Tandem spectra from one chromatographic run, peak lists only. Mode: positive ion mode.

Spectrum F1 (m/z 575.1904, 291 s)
(159.0440 0.504); (175.0392 0.073); (189.0544 0.536); (191.0703 1.000); (245.0603 0.075); (247.0750 0.141); (275.0704 0.099); (279.1022 0.102); (303.0673 0.066); (305.0806 0.122); (307.0981 0.074); (335.0925 0.126); (339.1227 0.072); (351.1227 0.071); (367.1171 0.125); (475.5541 0.066); (529.1851 0.072); (575.1871 0.096)

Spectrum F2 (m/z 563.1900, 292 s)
(91.9462 0.103); (159.0444 0.184); (189.0545 0.517); (190.0627 0.132); (191.0700 0.447); (263.0707 0.094); (291.0656 0.109); (365.1177 0.173); (393.1109 0.080); (421.1056 0.081); (425.1396 0.126); (453.1341 0.110); (471.1426 0.082); (481.1303 0.081); (495.1449 0.092); (499.1384 0.078); (513.1542 1.000); (531.1656 0.555)

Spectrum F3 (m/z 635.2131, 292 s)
(75.0450 0.106); (159.0436 0.462); (173.0231 0.080); (189.0555 0.273); (191.0346 0.097); (191.0699 1.000); (192.0793 0.102); (203.0711 0.068); (205.0487 0.268); (206.1953 0.071); (265.0858 0.094); (289.0865 0.231); (303.0646 0.076); (317.0832 0.093); (321.1123 0.136); (349.1077 0.205); (381.1355 0.120); (635.2108 0.068)

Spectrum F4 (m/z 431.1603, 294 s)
(90.9775 0.144); (158.9651 0.129); (159.0441 0.391); (160.0473 0.272); (161.0605 0.099); (175.0392 0.081); (189.0546 0.345); (190.0602 0.453); (191.0709 1.000); (192.0735 0.810); (193.0751 0.494); (221.0809 0.202); (222.0843 0.212); (223.0863 0.200); (226.9529 0.087); (349.0984 0.117); (367.1079 0.381); (399.1347 0.441)

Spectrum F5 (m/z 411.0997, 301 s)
(159.0441 0.170); (189.0546 1.000); (191.0704 0.341); (203.0691 0.627); (205.0498 0.184); (205.0855 0.364); (207.0285 0.235); (229.0473 0.361); (235.0755 0.217); (263.0700 0.245); (295.0966 0.260); (305.0800 0.175); (319.0961 0.196); (323.0910 0.387); (347.0919 0.377); (351.0854 0.622); (365.1009 0.252); (379.1172 0.391)

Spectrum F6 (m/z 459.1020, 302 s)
(90.9772 0.158); (147.0032 0.102); (189.0546 0.080); (191.0706 0.071); (199.0361 0.112); (221.0183 0.765); (241.0448 0.117); (253.0444 1.000); (275.0680 0.122); (303.0629 0.219); (325.0446 0.191); (335.0898 0.142); (335.1250 0.110); (357.0719 0.076); (363.1195 0.300); (391.1147 0.126); (409.0662 0.071); (427.0737 0.072)

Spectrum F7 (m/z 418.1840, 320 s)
(91.0550 0.029); (119.0491 0.045); (119.0861 0.015); (120.0899 0.019); (147.0439 1.000); (151.0763 0.013); (159.0435 0.042); (179.0702 0.475); (189.0556 0.037); (191.0701 0.345); (277.0861 0.020); (281.1181 0.026); (292.1102 0.020); (305.0825 0.015); (309.1131 0.021); (337.1076 0.027); (369.1330 0.014)

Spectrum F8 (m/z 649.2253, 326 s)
(107.8535 0.032); (137.8457 0.028); (197.0208 0.287); (198.0289 0.071); (199.0370 0.101); (213.0530 0.055); (229.0469 1.000); (231.0630 0.134); (235.0933 0.231); (297.2913 0.035); (373.0674 0.154); (377.1005 0.034); (384.3498 0.037); (405.0951 0.148); (437.1206 0.319)

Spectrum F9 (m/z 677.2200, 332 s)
(191.0707 0.135); (197.0211 0.209); (198.0290 0.082); (199.0370 0.072); (213.0532 0.116); (217.0846 0.154); (229.0467 1.000); (231.0638 0.156); (245.0791 0.553); (373.0695 0.112); (377.1000 0.069); (405.0945 0.257); (419.1058 0.052); (424.0561 0.054); (437.1197 0.548); (451.1383 0.246); (469.1474 0.203); (664.6841 0.053)

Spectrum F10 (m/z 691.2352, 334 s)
(81.0713 0.059); (149.0596 0.074); (177.0549 0.088); (191.0709 0.156); (197.0207 0.300); (199.0373 0.172); (206.1434 0.062); (213.0522 0.156); (217.0836 0.453); (221.7582 0.059); (229.0466 0.578); (231.0629 0.289); (245.0782 1.000); (306.9601 0.062); (319.7426 0.075); (419.1098 0.360); (451.1356 0.155); (631.2165 0.085)

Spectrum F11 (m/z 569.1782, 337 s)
(129.0338 0.038); (189.0546 1.000); (199.0379 0.066); (231.0632 0.114); (275.8526 0.030); (333.1123 0.037); (345.1104 0.071); (361.1035 0.041); (495.1771 0.056); (541.1815 0.150)

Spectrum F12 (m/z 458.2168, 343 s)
(104.9725 0.050); (131.0493 0.091); (135.0800 0.060); (159.0447 0.088); (163.0753 0.270); (177.0549 0.139); (191.0700 0.742); (203.0699 0.810); (223.0965 0.418); (289.0853 0.127); (293.1173 0.157); (311.8280 0.058); (319.1902 0.052); (321.1114 0.233); (349.0693 0.046); (349.1068 1.000); (349.1464 0.084); (381.1324 0.332)

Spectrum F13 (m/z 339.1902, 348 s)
(151.1538 0.018); (191.0702 0.020); (220.0646 0.020); (223.1125 0.033); (233.0956 0.024); (234.1029 0.031); (251.1058 0.052); (261.0909 0.030); (269.1118 0.111); (279.1019 0.065); (285.1350 0.022); (293.1162 0.047); (307.0970 0.019); (311.1261 0.035); (320.7900 0.019); (321.1792 0.145); (339.1903 1.000)

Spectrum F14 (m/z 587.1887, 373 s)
(197.0213 0.198); (199.0362 0.340); (213.0505 0.065); (229.0468 0.851); (230.0560 0.071); (231.0625 1.000); (253.1219 0.105); (281.1163 0.081); (307.1303 0.371); (335.1251 0.837); (353.6721 0.064); (379.1153 0.518); (381.1302 0.758); (437.1129 0.073); (443.0444 0.065); (462.1805 0.062); (572.0786 0.072); (587.1847 0.085)

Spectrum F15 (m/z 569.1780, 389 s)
(173.0572 0.023); (189.0546 0.068); (191.0703 0.056); (197.0216 0.019); (227.0680 0.032); (228.0755 0.034); (229.0473 0.064); (254.0553 0.017); (303.0991 0.027); (307.1302 0.022); (317.1126 0.042); (334.1169 0.029); (335.1251 0.127); (345.1087 0.024); (362.1138 0.032); (363.1197 1.000); (379.1149 0.030); (569.1785 0.142)

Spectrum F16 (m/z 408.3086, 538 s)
(81.0190 0.784); (94.0267 0.298); (95.0346 0.052); (108.0424 0.067); (122.0576 0.065); (136.0733 0.115); (150.0890 0.171); (164.1045 0.182); (178.1198 0.210); (192.1358 0.143); (206.1142 0.059); (206.1516 0.167); (220.1673 0.077); (221.1751 0.207); (248.1620 0.084); (250.1774 1.000); (266.1715 0.248); (390.9999 0.048)

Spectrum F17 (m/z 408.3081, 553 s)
(81.0190 0.885); (94.0267 0.389); (108.0421 0.081); (122.0578 0.104); (136.0735 0.165); (137.0808 0.057); (150.0889 0.182); (164.1041 0.180); (178.1203 0.199); (192.1359 0.189); (206.1520 0.196); (221.1743 0.281); (236.1612 0.061); (243.8936 0.055); (250.1772 1.000); (250.3062 0.051); (266.1729 0.173); (364.8359 0.060)

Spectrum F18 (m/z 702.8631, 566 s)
(90.9771 0.521); (154.0105 0.030); (158.9639 0.611); (187.8102 0.024); (226.9512 1.000); (297.2209 0.026); (362.9252 0.133); (504.3397 0.028)

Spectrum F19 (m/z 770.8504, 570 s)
(90.9770 0.556); (131.0238 0.040); (158.9639 0.786); (226.9512 1.000); (226.9716 0.057); (362.9269 0.142); (509.5474 0.048); (642.7448 0.049)

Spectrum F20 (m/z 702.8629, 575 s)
(89.9138 0.012); (90.9771 0.509); (158.9640 0.726); (226.9512 1.000); (294.9388 0.029); (362.9261 0.130); (430.9129 0.023); (580.1732 0.012)

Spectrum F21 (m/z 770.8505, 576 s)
(90.9771 0.566); (117.9865 0.022); (118.9822 0.024); (147.0560 0.024); (158.9639 0.753); (226.9287 0.058); (226.9513 1.000); (362.9265 0.126); (430.9152 0.037)

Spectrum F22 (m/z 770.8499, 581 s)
(90.9771 0.571); (102.0117 0.016); (158.9639 0.705); (226.9512 1.000); (294.9367 0.018); (316.3836 0.017); (362.9265 0.106); (430.9136 0.059); (435.5089 0.018); (680.6306 0.018)

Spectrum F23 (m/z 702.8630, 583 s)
(90.9771 0.573); (158.9640 0.698); (226.9512 1.000); (294.9377 0.025); (362.9263 0.126); (430.9144 0.020)

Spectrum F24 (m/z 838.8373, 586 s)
(90.9771 0.519); (137.9274 0.020); (158.9641 0.703); (226.9512 1.000); (362.9258 0.171); (430.9138 0.058)

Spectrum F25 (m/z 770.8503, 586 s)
(76.8947 0.012); (90.9771 0.527); (91.9525 0.016); (158.9640 0.683); (226.9513 1.000); (294.9409 0.033); (338.1641 0.017); (362.9258 0.115); (415.2194 0.016); (430.9129 0.047); (434.6895 0.014); (534.5633 0.018)

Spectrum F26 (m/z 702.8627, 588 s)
(90.9771 0.552); (158.9640 0.704); (186.9507 0.010); (187.8581 0.010); (226.9512 1.000); (294.9385 0.034); (362.9262 0.122); (430.9126 0.024); (488.1532 0.010)

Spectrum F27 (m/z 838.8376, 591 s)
(82.0339 0.020); (90.9771 0.467); (135.1159 0.020); (158.9639 0.727); (226.9512 1.000); (265.7025 0.018); (294.9381 0.025); (362.9260 0.199); (430.9141 0.110)

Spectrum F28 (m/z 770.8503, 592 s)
(90.9771 0.606); (120.1313 0.015); (158.9639 0.690); (195.1092 0.016); (226.9512 1.000); (294.9398 0.022); (362.9263 0.121); (430.9125 0.041); (627.2181 0.017)

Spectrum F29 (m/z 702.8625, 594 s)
(90.9771 0.511); (158.9639 0.685); (226.9512 1.000); (294.9383 0.025); (362.9253 0.099); (430.9153 0.032)

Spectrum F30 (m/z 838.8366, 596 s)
(85.1029 0.013); (90.9771 0.447); (102.9310 0.017); (158.9639 0.643); (166.9222 0.018); (226.9512 1.000); (278.7078 0.018); (294.9391 0.020); (362.9256 0.168); (395.1636 0.024); (430.9140 0.070); (434.4584 0.018); (435.3593 0.017); (628.6089 0.019)

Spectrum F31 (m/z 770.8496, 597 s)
(90.9771 0.543); (147.8557 0.014); (158.9639 0.644); (226.9512 1.000); (294.9397 0.046); (352.0481 0.018); (362.9259 0.137); (430.9145 0.050)

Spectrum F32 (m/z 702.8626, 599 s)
(90.9771 0.509); (158.9639 0.652); (226.9512 1.000); (294.9379 0.031); (362.9251 0.131); (430.9126 0.028)

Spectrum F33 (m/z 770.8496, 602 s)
(90.9771 0.542); (104.0974 0.012); (125.9323 0.018); (151.0346 0.016); (158.9639 0.552); (226.9512 1.000); (274.2346 0.016); (362.9261 0.137); (430.9136 0.064)

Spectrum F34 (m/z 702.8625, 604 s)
(90.9771 0.541); (158.9640 0.662); (226.9512 1.000); (294.9385 0.036); (362.9253 0.130); (430.9130 0.020)

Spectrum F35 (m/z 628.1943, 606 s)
(91.0578 0.274); (114.0733 0.042); (149.0447 0.118); (167.0553 0.077); (223.0634 0.542); (225.0427 0.295); (227.0219 0.103); (268.9780 0.167); (281.0507 0.147); (283.0297 0.041); (285.0093 0.613); (299.0613 0.372); (341.0179 0.048); (355.0695 1.000); (359.0277 0.177); (371.1008 0.218); (373.0810 0.057); (429.0885 0.085)

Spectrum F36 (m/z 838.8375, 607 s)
(90.9771 0.519); (105.9783 0.018); (158.9640 0.665); (210.9783 0.024); (226.9513 1.000); (245.8332 0.020); (294.9398 0.043); (362.9259 0.179); (402.7151 0.022); (430.9110 0.125); (468.2991 0.021); (612.9955 0.025); (621.2544 0.020)

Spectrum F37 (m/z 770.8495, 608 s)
(90.9771 0.581); (158.9639 0.673); (226.9512 1.000); (294.9391 0.036); (306.1816 0.015); (362.9248 0.114); (374.9989 0.016); (430.9130 0.033)

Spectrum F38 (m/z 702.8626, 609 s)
(90.9771 0.490); (158.9639 0.678); (226.9512 1.000); (294.9384 0.028); (362.9260 0.137); (430.9116 0.025)

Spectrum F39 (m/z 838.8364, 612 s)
(90.9770 0.555); (149.0469 0.020); (158.9639 0.696); (175.0376 0.017); (226.9512 1.000); (284.1430 0.018); (294.9377 0.042); (362.9265 0.152); (365.0569 0.018); (371.9029 0.020); (430.9135 0.100); (709.0912 0.020)

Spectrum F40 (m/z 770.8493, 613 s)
(90.9770 0.608); (158.9639 0.710); (213.1906 0.015); (226.9512 1.000); (261.7380 0.017); (294.9393 0.032); (345.2947 0.014); (362.9263 0.159); (430.9121 0.048); (647.5601 0.014); (740.3500 0.019)

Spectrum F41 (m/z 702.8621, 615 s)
(90.9770 0.487); (158.9638 0.663); (226.9511 1.000); (294.9385 0.029); (362.9256 0.124); (430.9118 0.021)

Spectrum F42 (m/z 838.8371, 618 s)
(81.9166 0.018); (90.9771 0.463); (106.9048 0.018); (158.9640 0.615); (226.9511 1.000); (289.7914 0.020); (294.9396 0.042); (314.8943 0.020); (315.8570 0.019); (321.0849 0.022); (362.9253 0.194); (430.9131 0.096); (465.9802 0.027)

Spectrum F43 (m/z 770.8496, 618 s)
(90.9771 0.533); (158.9639 0.636); (226.9512 1.000); (294.9376 0.024); (362.9253 0.138); (430.9139 0.063); (464.9632 0.015); (700.2637 0.014)

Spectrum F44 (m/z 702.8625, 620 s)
(90.9771 0.544); (158.9639 0.699); (226.9512 1.000); (294.9369 0.038); (362.9254 0.130); (430.9135 0.024)

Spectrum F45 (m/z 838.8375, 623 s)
(90.9771 0.464); (158.9640 0.688); (226.9512 1.000); (230.2161 0.026); (287.0265 0.020); (294.9394 0.038); (362.9259 0.204); (430.9166 0.089); (433.3841 0.020); (527.0555 0.023); (806.6016 0.023)

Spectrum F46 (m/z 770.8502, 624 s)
(84.1077 0.013); (90.9771 0.613); (98.0131 0.013); (151.9729 0.013); (158.9638 0.696); (172.9628 0.013); (226.9512 1.000); (294.9388 0.023); (348.2277 0.015); (362.9256 0.117); (423.4830 0.017); (430.9115 0.041); (538.7290 0.017)

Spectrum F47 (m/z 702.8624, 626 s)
(90.9771 0.552); (91.9470 0.011); (158.9640 0.688); (226.9513 1.000); (294.9388 0.026); (362.9262 0.133); (430.9148 0.026)

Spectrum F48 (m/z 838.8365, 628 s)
(90.9771 0.443); (107.9390 0.018); (158.9639 0.651); (226.9511 1.000); (243.9112 0.019); (253.0214 0.019); (362.9265 0.122); (430.9143 0.078); (611.2751 0.022)

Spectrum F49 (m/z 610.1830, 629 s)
(91.0578 0.287); (107.9212 0.051); (149.0447 0.236); (167.0556 0.177); (200.9521 0.113); (221.0841 0.368); (225.0425 0.092); (239.0946 0.407); (268.9775 0.175); (281.0516 0.172); (285.0091 0.758); (299.0614 0.432); (303.0207 0.052); (355.0695 1.000); (373.0796 0.071); (415.0349 0.054); (418.9955 0.068); (463.2200 0.055)

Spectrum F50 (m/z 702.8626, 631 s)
(90.9771 0.478); (158.9640 0.645); (226.9513 1.000); (294.9380 0.027); (362.9259 0.124); (430.9118 0.026)

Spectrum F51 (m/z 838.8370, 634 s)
(90.9771 0.524); (94.1211 0.021); (158.9641 0.623); (226.9512 1.000); (294.9380 0.034); (334.1201 0.023); (362.9266 0.196); (430.9130 0.101)

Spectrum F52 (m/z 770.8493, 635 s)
(90.9771 0.522); (108.0121 0.019); (133.1440 0.018); (158.9639 0.660); (192.8279 0.017); (209.9828 0.024); (226.9511 1.000); (243.8666 0.018); (269.7978 0.022); (294.9379 0.026); (358.1353 0.017); (362.9258 0.136); (422.7162 0.020); (430.9121 0.048); (472.9295 0.019); (476.2118 0.023); (636.3939 0.018); (766.9483 0.019)

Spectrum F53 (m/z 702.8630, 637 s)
(90.9770 0.575); (158.9639 0.655); (226.9511 1.000); (294.9379 0.034); (362.9248 0.126); (430.9154 0.023)

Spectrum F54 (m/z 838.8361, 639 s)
(90.9771 0.443); (158.9638 0.613); (226.9287 0.055); (226.9512 1.000); (294.9407 0.034); (362.9254 0.154); (430.9147 0.107); (504.4819 0.027); (772.7552 0.028)

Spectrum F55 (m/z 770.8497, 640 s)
(90.9771 0.535); (148.0504 0.015); (158.9639 0.566); (196.1080 0.018); (226.9512 1.000); (294.9394 0.027); (362.9243 0.121); (388.2318 0.018); (430.9126 0.059); (577.5836 0.018)

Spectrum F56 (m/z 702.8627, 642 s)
(90.9771 0.514); (158.9639 0.652); (226.9512 1.000); (283.9646 0.011); (294.9381 0.029); (362.9257 0.132); (430.9129 0.025); (581.6961 0.013); (677.9397 0.012)

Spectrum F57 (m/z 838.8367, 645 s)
(90.9770 0.513); (158.9640 0.613); (226.9512 1.000); (294.9364 0.032); (313.7556 0.033); (362.9254 0.207); (430.9131 0.077); (704.4993 0.035)

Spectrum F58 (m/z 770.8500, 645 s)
(90.9771 0.484); (158.9639 0.650); (226.9512 1.000); (362.9258 0.140); (430.9130 0.040)

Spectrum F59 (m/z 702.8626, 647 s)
(90.9771 0.577); (158.9639 0.674); (194.8686 0.011); (226.9512 1.000); (294.9396 0.016); (314.0565 0.011); (346.8780 0.012); (362.9265 0.116); (430.9147 0.024); (470.1721 0.011); (492.0042 0.015); (517.6321 0.014)

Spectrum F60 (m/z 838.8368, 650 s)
(90.9771 0.509); (158.9639 0.832); (226.9512 1.000); (294.9395 0.045); (320.9084 0.046); (362.9250 0.220); (430.9130 0.121); (576.5614 0.043)

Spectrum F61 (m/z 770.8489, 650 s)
(90.9771 0.520); (92.1174 0.026); (158.9638 0.630); (226.9512 1.000); (294.9383 0.032); (362.9241 0.131); (430.9128 0.069)

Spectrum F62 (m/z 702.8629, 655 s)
(90.9771 0.499); (158.9639 0.694); (226.9513 1.000); (231.1373 0.019); (294.9391 0.044); (334.6803 0.016); (362.9259 0.140)

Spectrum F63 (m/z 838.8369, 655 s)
(90.9771 0.487); (92.0134 0.046); (158.9639 0.701); (226.9511 1.000); (264.7566 0.046); (348.3704 0.046); (362.9271 0.112); (430.9117 0.064); (528.6013 0.044); (622.3794 0.056); (833.4805 0.047)

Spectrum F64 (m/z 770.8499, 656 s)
(90.9771 0.625); (124.9030 0.029); (158.9640 0.675); (196.9565 0.026); (219.2241 0.026); (226.9513 1.000); (362.9261 0.102); (430.9111 0.049); (517.3864 0.038)

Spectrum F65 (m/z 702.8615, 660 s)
(79.9613 0.017); (90.9770 0.559); (158.9638 0.710); (159.8303 0.018); (226.9512 1.000); (294.9391 0.033); (362.9255 0.134); (430.9155 0.034); (603.9464 0.020)

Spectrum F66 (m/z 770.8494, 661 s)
(90.9770 0.450); (109.0301 0.030); (158.9639 0.569); (225.8264 0.038); (226.9513 1.000); (362.9264 0.126); (379.0976 0.042); (430.9136 0.058)

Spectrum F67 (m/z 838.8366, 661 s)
(79.0750 0.050); (83.9654 0.052); (90.9771 0.472); (158.9639 0.695); (226.9514 1.000); (309.2533 0.053); (362.9258 0.185); (430.9143 0.106); (742.6599 0.062)

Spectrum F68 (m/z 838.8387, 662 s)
(90.9771 0.467); (98.9111 0.057); (158.9638 0.718); (226.9512 1.000); (290.8319 0.061); (294.9399 0.059); (297.1536 0.062); (305.2484 0.056); (330.8655 0.065); (362.9283 0.139); (364.2041 0.067); (468.3685 0.060); (775.5071 0.070)

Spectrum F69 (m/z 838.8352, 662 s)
(90.9771 0.549); (158.9640 0.843); (181.2058 0.056); (194.0765 0.062); (216.0152 0.065); (226.9514 1.000); (228.0441 0.058); (258.1674 0.067); (330.7610 0.057); (362.9265 0.182); (430.9129 0.096)

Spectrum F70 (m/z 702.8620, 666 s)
(81.0133 0.015); (90.9771 0.534); (158.9639 0.724); (226.9512 1.000); (294.9391 0.022); (309.2780 0.020); (362.9251 0.118); (430.9167 0.022)

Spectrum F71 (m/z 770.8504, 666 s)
(75.9181 0.029); (82.9096 0.036); (87.1071 0.032); (90.9771 0.540); (103.9437 0.028); (158.9640 0.546); (225.1879 0.037); (226.9512 1.000); (226.9720 0.059); (250.8629 0.037); (262.0273 0.031); (269.1254 0.033); (273.2580 0.038); (362.9253 0.172); (384.6804 0.042)

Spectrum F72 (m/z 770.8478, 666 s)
(90.9771 0.498); (102.8664 0.031); (117.9031 0.030); (144.8180 0.033); (148.8799 0.038); (158.9638 0.661); (226.9511 1.000); (250.1869 0.035); (253.1513 0.034); (362.9268 0.119); (421.2364 0.044); (655.9894 0.039)

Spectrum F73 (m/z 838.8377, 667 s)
(90.9772 0.623); (98.0249 0.064); (158.9642 0.795); (226.9514 1.000); (362.9286 0.177); (423.5032 0.072); (430.9159 0.119); (473.1237 0.063); (512.6699 0.075)

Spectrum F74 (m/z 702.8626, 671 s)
(88.0079 0.015); (90.9770 0.615); (158.9639 0.690); (226.9512 1.000); (285.3127 0.019); (294.9370 0.023); (362.9256 0.133); (430.9125 0.025); (490.9491 0.022); (682.6219 0.019)

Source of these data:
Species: Stachytarpheta cayennensis
Instrument: Q Exactive
Method: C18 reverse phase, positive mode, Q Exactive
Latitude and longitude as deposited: 21.59 N, 157.96 W
Extract: methanol-water (4:1)
Material: plant
Dataset: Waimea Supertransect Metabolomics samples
